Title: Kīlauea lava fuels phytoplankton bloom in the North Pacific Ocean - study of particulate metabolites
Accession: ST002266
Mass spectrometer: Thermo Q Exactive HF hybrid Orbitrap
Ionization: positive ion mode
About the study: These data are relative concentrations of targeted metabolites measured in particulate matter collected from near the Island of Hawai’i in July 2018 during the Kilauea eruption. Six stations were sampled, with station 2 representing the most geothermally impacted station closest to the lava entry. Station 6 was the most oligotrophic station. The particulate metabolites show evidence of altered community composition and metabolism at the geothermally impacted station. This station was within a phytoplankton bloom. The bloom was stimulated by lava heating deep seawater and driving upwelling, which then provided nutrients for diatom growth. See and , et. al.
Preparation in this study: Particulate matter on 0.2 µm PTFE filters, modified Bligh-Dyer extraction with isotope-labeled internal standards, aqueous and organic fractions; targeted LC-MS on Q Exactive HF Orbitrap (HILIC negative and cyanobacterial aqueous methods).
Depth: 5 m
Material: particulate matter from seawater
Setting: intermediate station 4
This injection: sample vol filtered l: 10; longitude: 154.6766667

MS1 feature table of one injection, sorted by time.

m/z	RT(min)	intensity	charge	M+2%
330.1700	10.97	4.3e4	-	-
117.0282	10.98	5.9e4	-	-
317.9397	10.98	6.3e4	-	-
131.0351	10.98	3.8e4	-	-
111.0206	10.99	4.9e5	-	-
102.0917	11.00	7.6e4	-	-
102.0421	11.00	5.5e4	-	-
113.0171	11.00	3.7e4	-	-
183.9884	11.00	3.7e4	-	-
554.2568	11.01	5.8e4	-	-
519.2196	11.01	5.7e4	1	-
350.3266	11.01	5.4e4	-	-
394.3529	11.01	5.1e4	-	-
124.0414	11.02	8.8e4	-	-
355.2820	11.02	4.9e4	-	-
293.9994	11.02	3.8e4	-	-
141.9835	11.03	4.8e4	-	-
304.6904	11.03	4.4e4	-	-
188.5634	11.04	1.5e5	-	-
102.0916	11.04	7.8e4	-	-
124.0414	11.05	9.1e4	-	-
111.0205	11.06	4.3e5	-	-
156.9906	11.06	1.4e5	-	-
330.3367	11.07	1.3e5	1	-
111.0206	11.08	4.7e5	-	-
131.0350	11.08	5.1e4	-	-
156.9906	11.09	1.3e5	-	-
123.5453	11.09	1.3e5	-	-
124.0414	11.09	9.3e4	-	-
199.9880	11.12	5.2e5	1	-
156.9906	11.12	1.4e5	-	-
202.0035	11.12	6.0e4	-	-
222.6064	11.12	5.4e4	-	-
95.0496	11.14	9.9e4	-	-
102.0917	11.15	9.3e4	-	-
288.9388	11.15	6.1e4	-	-
111.5222	11.16	4.9e4	-	-
102.0917	11.17	8.2e4	-	-
209.0767	11.17	6.6e4	-	-
124.0414	11.18	1.1e5	-	-
